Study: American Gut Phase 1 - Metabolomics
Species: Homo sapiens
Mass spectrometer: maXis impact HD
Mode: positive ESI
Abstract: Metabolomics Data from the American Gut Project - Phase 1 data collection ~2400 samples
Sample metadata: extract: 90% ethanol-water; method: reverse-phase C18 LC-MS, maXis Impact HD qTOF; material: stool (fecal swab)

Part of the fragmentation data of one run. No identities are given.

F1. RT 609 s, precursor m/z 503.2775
>60% | 503.2829
5-25% | 501.3037	501.3876	370.3089	457.2769	412.3990
<5% | 306.0889	501.7766	501.3496	87.0935	252.1871	501.5207	151.0155	399.2316	369.8286	489.4273	261.1609	318.9757	460.3485	359.2816	133.0994	434.8739

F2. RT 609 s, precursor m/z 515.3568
>60% | 515.3554
5-25% | 513.5032	330.8302
<5% | 347.2511	203.0518	207.0646	512.5022	351.1023	473.3710	279.1583	355.0073	512.3662	243.1172	469.3102	177.1155	283.2517	420.3248	513.3795	448.9969	225.2079	239.1611	441.2978

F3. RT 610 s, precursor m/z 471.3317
>60% | 471.3294
5-25% | 467.5344	403.1943	349.1989	90.9676	370.2299	436.3595	469.1709
<5% | 261.0741	427.2628	466.7653	283.1823	317.1301	468.3857	469.4558

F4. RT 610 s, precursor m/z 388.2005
>60% | 388.1984	214.0977	207.1772	386.1176	341.1864	171.0611
25-60% | 198.1212	370.2247	386.2909	348.9860	332.9681	235.1363	386.2138	321.1987

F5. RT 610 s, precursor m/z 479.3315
>60% | 479.3245
5-25% | 98.9815
<5% | 476.2730	124.9404	459.3961	227.1180	80.9712	420.2333	476.4741	239.2287	311.1352	477.7600	290.9568	460.2912	157.9466	262.2597	142.9445	419.2371

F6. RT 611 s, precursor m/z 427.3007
>60% | 427.3034
5-25% | 97.1054	90.9747	90.9601	425.3133	137.0526	425.0041	245.0997	425.3716	258.9571	367.1388	359.9460
<5% | 409.3957

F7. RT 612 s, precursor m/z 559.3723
>60% | 557.3970	556.3785	124.0864	428.2536
25-60% | 516.3174	513.3793	515.3115	393.2176	356.8863	378.0825	494.9436	556.2999	226.9549	158.9608	203.1178	492.0073	293.1004	145.0252	557.4940	557.5513	429.2668	539.3972

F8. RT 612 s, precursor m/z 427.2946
>60% | 327.1543	425.2711	386.9943	149.1299	403.9662	165.1101	90.9725	171.1065	425.0328
25-60% | 205.1170	356.1438	158.9624	373.3220

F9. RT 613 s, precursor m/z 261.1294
>60% | 261.1286
5-25% | 176.0634	90.9762
<5% | 139.0953

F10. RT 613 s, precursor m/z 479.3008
>60% | 203.0527	435.3580	142.9420	98.9813	116.9932	125.0976	477.2723
25-60% | 82.9486	312.1294	311.1263	140.9742	476.3093

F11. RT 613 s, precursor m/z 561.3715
>60% | 559.3846
25-60% | 559.5167
5-25% | 226.0890	515.3114	153.0072	558.7647	226.9222
<5% | 125.0789	558.3887	310.3107	186.9681	283.2035	559.2550	356.2855	559.8361	559.3047	357.1933	299.3002	255.1569	393.2148	435.0650	345.6651

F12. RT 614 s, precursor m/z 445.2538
>60% | 443.3003
25-60% | 443.3498
5-25% | 399.2394	353.2305	111.0870	236.0630	197.1328	175.0930	226.9519	443.0146	402.9769	442.3154	218.9152

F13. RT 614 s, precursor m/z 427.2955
>60% | 427.3019
5-25% | 90.9737	283.1601	175.1082
<5% | 123.1106	191.1039	233.1749	407.2814

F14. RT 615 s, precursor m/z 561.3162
>60% | 559.3795
5-25% | 559.5157	515.3275	280.1219	155.0301	124.0845	317.0325	411.2657
<5% | 536.8863	419.4305	516.2819	558.2932	273.1038	326.8797	517.3151	469.3160	541.3512	413.4595	318.1682	539.1538

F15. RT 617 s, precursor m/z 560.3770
>60% | 560.3759
25-60% | 515.3091	479.3277	551.7585	516.3280
5-25% | 457.2741	547.3519	511.2367	307.7520	253.2248	557.3815	371.2330	282.2780	557.4469	311.1746	513.3461	124.0858	473.2663	496.0032	558.3758	556.8033	557.5513

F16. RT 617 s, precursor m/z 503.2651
>60% | 457.2758	501.3680
25-60% | 338.0019	135.9687	458.2776	125.0940	501.3000	324.8824
5-25% | 370.9977	460.3662	500.4403	458.7647	459.2742	354.2444

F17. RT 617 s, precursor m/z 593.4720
>60% | 593.4725
5-25% | 591.3601	535.2993	590.0642	477.4995	590.8078	591.4241	272.9621	544.3946	310.3122	492.5640	355.0611	590.3327	479.3216	87.0464	590.3810	345.1862	590.4960	546.3325	589.6343
<5% | 244.0814	344.9729

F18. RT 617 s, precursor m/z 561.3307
>60% | 559.3780	561.3237
25-60% | 559.5146
5-25% | 516.3106	515.3105	559.2916	251.1355
<5% | 142.0680	258.1082	250.1203	513.3726	204.1307	283.2505	310.3126	95.0831	129.0900	402.2259	305.0128	183.0600	480.2123	479.0555	547.2431

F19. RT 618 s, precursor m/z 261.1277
>60% | 261.1279
5-25% | 90.9749
<5% | 204.1295	91.9825	259.1204	176.1058	259.2740

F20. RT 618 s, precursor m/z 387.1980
>60% | 387.1995
5-25% | 385.2864	385.2518	304.9926	158.9693	344.1870	344.9816
<5% | 373.2354	385.2147	345.1117	339.2171	341.1943	190.9627

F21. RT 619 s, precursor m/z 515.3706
>60% | 283.2686	513.4021	513.3342	272.9187	450.3324	457.3452	139.0720	283.1718	281.2946	513.5114	469.3160	268.8412	178.0496	208.1400
25-60% | 496.3136	496.2037	513.1829	287.1628

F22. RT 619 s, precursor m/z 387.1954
>60% | 387.1942
25-60% | 385.2892	385.2465
5-25% | 341.1964	359.9912	260.8348	185.9866	384.3629
<5% | 283.1373	80.9472	318.9994	325.1161	385.1980

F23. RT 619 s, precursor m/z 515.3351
>60% | 513.3994	512.5049	171.1393
25-60% | 89.0620	248.0455	202.8942	355.2973	492.5944	397.2663	507.8145	257.2681	448.9980	359.8019	427.2505	480.1655	129.1010	451.0050	474.9833	512.2764	512.3743	500.4825	513.2986

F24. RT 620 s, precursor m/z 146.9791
>60% | 123.9612
25-60% | 146.9770
5-25% | 133.9588	135.9590	123.8789	87.0422

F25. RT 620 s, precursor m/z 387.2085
>60% | 385.2559
25-60% | 341.1914	385.2984	191.8578
5-25% | 371.2334	339.3759	177.1124	305.9733	360.2090

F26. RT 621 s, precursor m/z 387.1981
>60% | 387.1967
5-25% | 385.2577	341.1905
<5% | 146.1007	239.2255	372.2247

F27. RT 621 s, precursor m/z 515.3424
>60% | 144.0752	498.4065	513.5924	205.1024	311.1301	321.2376	469.3183	512.4605	283.2648	513.3505	265.1711
25-60% | 133.0811	189.0440	197.0791	411.2748	444.1327	175.0552	513.5138	512.3823	509.4377

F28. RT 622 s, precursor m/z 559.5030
>60% | 262.1735	557.4351	248.8461	184.8933	220.0602
25-60% | 203.1283	425.2009	219.0549	203.1139	342.7764	471.3081	511.3121	146.9758	348.9884	158.9573	493.2193	253.1384	556.5267	557.5452	516.3280	556.4066	556.3705

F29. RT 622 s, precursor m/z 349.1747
>60% | 283.0604	316.9793	249.0287
25-60% | 347.2046

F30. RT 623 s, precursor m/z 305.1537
>60% | 305.1544
25-60% | 303.1403
5-25% | 113.0498	163.1077	303.2414	90.9726	303.3229	303.3003

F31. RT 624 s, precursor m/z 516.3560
>60% | 516.3522
5-25% | 479.3057	514.4500	90.9750	487.2560	470.3129	295.1917	138.9778	447.0249	257.2634	149.1271	137.0542	411.2711	514.3419	513.3171	351.0438	430.9696

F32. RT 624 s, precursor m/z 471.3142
>60% | 453.2951	228.2011
25-60% | 469.3034	340.8233	344.1260	469.4048	371.2356	468.9819	469.4631	304.9763	468.3566	469.1892

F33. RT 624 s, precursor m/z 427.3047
>60% | 385.1915	341.0301	175.1398	208.9756	372.2148	219.1324	381.2547	425.2849	425.3627
25-60% | 190.9608	289.1414	90.9738	276.7534

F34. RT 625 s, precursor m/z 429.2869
>60% | 427.3046
5-25% | 386.1870	192.1116	427.1896	226.9909	175.0666	221.1404	347.1381
<5% | 91.9769	384.9219	167.0712	425.8799

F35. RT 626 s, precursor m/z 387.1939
>60% | 385.2534
25-60% | 385.2952	168.0770
5-25% | 341.1920	359.3456	273.1012	177.1118	173.0055	385.6612	384.7245

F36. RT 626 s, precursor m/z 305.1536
>60% | 305.1558
5-25% | 303.1392	80.9476
<5% | 220.9876	236.0192

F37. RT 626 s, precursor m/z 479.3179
>60% | 479.3211
5-25% | 124.9369	312.1350	310.9674	311.0031	312.3089	346.7820
<5% | 88.0432	312.9925	339.8076	370.9614	411.1309	346.9719	308.9590	454.9720

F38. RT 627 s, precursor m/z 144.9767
>60% | 121.9641
25-60% | 144.9781
5-25% | 131.9592

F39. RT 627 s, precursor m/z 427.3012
>60% | 427.3029
5-25% | 425.2866	381.2680	101.0547	369.3802	400.0547	424.4894	397.2166	221.9729	385.1829	236.1994	95.0854
<5% | 259.0594	179.1009	384.9694

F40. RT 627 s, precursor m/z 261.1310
>60% | 261.1288
5-25% | 90.9761	123.1137	259.1024	188.0871	218.1148
<5% | 159.0736

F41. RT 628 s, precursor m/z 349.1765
>60% | 347.1289	228.0200	199.1645
25-60% | 151.0706	290.1090	346.9870	347.0224	347.2419

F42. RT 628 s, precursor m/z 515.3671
>60% | 413.2089	469.3011	111.1157	227.1970	125.0912	470.3312	513.4523	513.1722	513.3290
25-60% | 80.9467	419.1877	507.8030	449.9623	499.4823	247.0955	422.0478	512.0502

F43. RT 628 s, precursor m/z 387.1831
>60% | 385.2568
25-60% | 341.1866	283.1431
5-25% | 168.0685	284.1584	319.1814	136.1081	225.1038	342.1851

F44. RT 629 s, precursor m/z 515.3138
>60% | 495.3885	139.0698	358.3109	512.9965	329.1463	470.2844	303.1441	246.1851	256.2506	513.2112	469.3142	228.2312	474.9817	240.9936	513.5175	457.3526
25-60% | 216.1694	346.9897	399.1900	513.3428	386.9760	512.3375

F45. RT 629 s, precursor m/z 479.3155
>60% | 267.1636	336.9905	415.1168	398.9789	227.1952	256.2957	269.1700	283.1741	476.4239
25-60% | 242.0032	411.1979	283.1310	477.2972	477.2692

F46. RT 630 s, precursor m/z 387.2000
>60% | 387.1990
25-60% | 385.2565
5-25% | 341.1901	385.2055
<5% | 385.1455	283.1498	252.8701	99.0660	339.2165	177.1119	339.3342

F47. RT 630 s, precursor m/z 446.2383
>60% | 446.2384
25-60% | 443.2863
5-25% | 443.3344	372.2297	121.0607	444.2905	314.1799	440.2401	214.0238	385.2710	399.2273	119.9537	308.9492	443.2516
